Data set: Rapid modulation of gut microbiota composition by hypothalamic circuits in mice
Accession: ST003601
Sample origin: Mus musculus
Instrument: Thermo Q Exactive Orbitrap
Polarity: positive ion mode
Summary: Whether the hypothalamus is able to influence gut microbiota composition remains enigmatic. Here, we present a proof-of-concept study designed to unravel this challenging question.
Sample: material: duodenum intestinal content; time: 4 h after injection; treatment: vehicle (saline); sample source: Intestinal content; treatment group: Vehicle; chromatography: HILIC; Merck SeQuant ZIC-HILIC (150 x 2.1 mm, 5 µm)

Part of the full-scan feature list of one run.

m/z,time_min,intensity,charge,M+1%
133.099,11.43,1.6e5,-,-
153.066,11.43,1.4e5,-,-
103.054,11.43,1.3e5,-,-
160.133,11.43,7.9e4,-,-
74.096,11.48,1.7e6,-,-
122.063,11.48,1.6e6,-,-
83.063,11.48,5.3e5,-,-
188.128,11.48,3.6e5,-,-
152.071,11.48,2.6e5,-,-
376.321,11.48,2.5e5,-,-
204.134,11.48,1.9e5,-,-
142.123,11.48,1.6e5,-,-
106.068,11.48,1.5e5,-,-
440.337,11.48,1.5e5,-,-
502.498,11.48,8.6e4,-,-
118.065,11.48,8.4e4,-,-
156.138,11.48,8.4e4,-,-
171.113,11.48,6.5e4,-,-
167.118,11.48,6.2e4,-,-
122.071,11.53,8.0e5,-,-
106.046,11.53,8.0e5,-,-
84.044,11.53,4.2e5,-,-
269.113,11.53,3.2e5,-,-
144.048,11.53,2.8e5,-,-
140.068,11.53,2.0e5,-,-
132.107,11.53,2.0e5,-,-
129.074,11.53,7.5e4,-,-
214.006,11.59,1.4e6,-,-
281.993,11.59,1.2e6,-,-
260.012,11.59,5.7e5,-,-
156.964,11.59,9.9e4,-,-
153.102,11.59,9.0e4,-,-
122.059,11.59,8.0e4,-,-
702.863,11.64,1.5e6,-,-
240.967,11.64,1.3e6,-,-
138.091,11.64,1.2e6,1,11
770.851,11.64,1.1e6,-,-
308.954,11.64,1.0e6,-,-
64.018,11.64,8.8e5,-,-
106.039,11.64,8.5e5,-,-
376.942,11.64,8.4e5,-,-
104.992,11.64,8.4e5,-,-
199.991,11.64,8.3e5,-,-
129.066,11.64,7.7e5,-,-
134.019,11.64,7.5e5,-,-
838.838,11.64,7.3e5,1,11
65.013,11.64,6.3e5,-,-
105.038,11.64,5.2e5,-,-
64.030,11.64,4.9e5,-,-
105.048,11.64,3.9e5,-,-
364.930,11.64,3.5e5,-,-
92.002,11.64,3.2e5,-,-
105.071,11.64,2.7e5,-,-
648.891,11.64,2.6e5,-,-
82.026,11.64,2.3e5,-,-
105.037,11.64,2.0e5,-,-
107.049,11.64,1.4e5,-,-
216.923,11.64,1.3e5,-,-
64.012,11.64,1.3e5,-,-
80.948,11.64,1.0e5,-,-
147.114,11.64,5.8e4,-,-
64.018,11.69,7.9e5,-,-
105.046,11.69,5.6e5,-,-
160.968,11.69,5.3e5,-,-
501.080,11.69,5.2e5,-,-
64.018,11.69,4.9e5,-,-
64.002,11.69,4.7e5,-,-
569.067,11.69,4.2e5,-,-
365.105,11.69,3.7e5,-,-
580.904,11.69,3.1e5,-,-
105.013,11.69,2.7e5,-,-
370.052,11.69,2.7e5,-,-
392.034,11.69,2.2e5,-,-
135.003,11.69,1.9e5,-,-
158.910,11.69,1.8e5,-,-
64.019,11.69,1.8e5,-,-
131.998,11.69,1.7e5,-,-
204.035,11.69,1.6e5,-,-
64.019,11.69,1.6e5,-,-
272.023,11.69,1.5e5,-,-
226.859,11.69,1.2e5,-,-
636.879,11.69,1.0e5,-,-
165.095,11.69,1.0e5,-,-
473.956,11.69,9.7e4,-,-
83.022,11.69,9.3e4,-,-
284.910,11.69,7.7e4,-,-
137.071,11.69,7.2e4,-,-
187.059,11.69,6.2e4,-,-
231.170,11.75,1.1e6,-,-
105.046,11.75,6.2e5,-,-
183.113,11.75,2.3e5,-,-
217.105,11.75,1.6e5,-,-
175.954,11.75,1.2e5,-,-
243.941,11.75,8.2e4,-,-
230.096,11.80,1.6e6,-,-
252.078,11.80,7.5e5,-,-
114.062,11.80,3.8e5,-,-
567.324,11.80,7.9e4,-,-
349.073,11.80,6.2e4,-,-
169.058,11.86,8.0e5,-,-
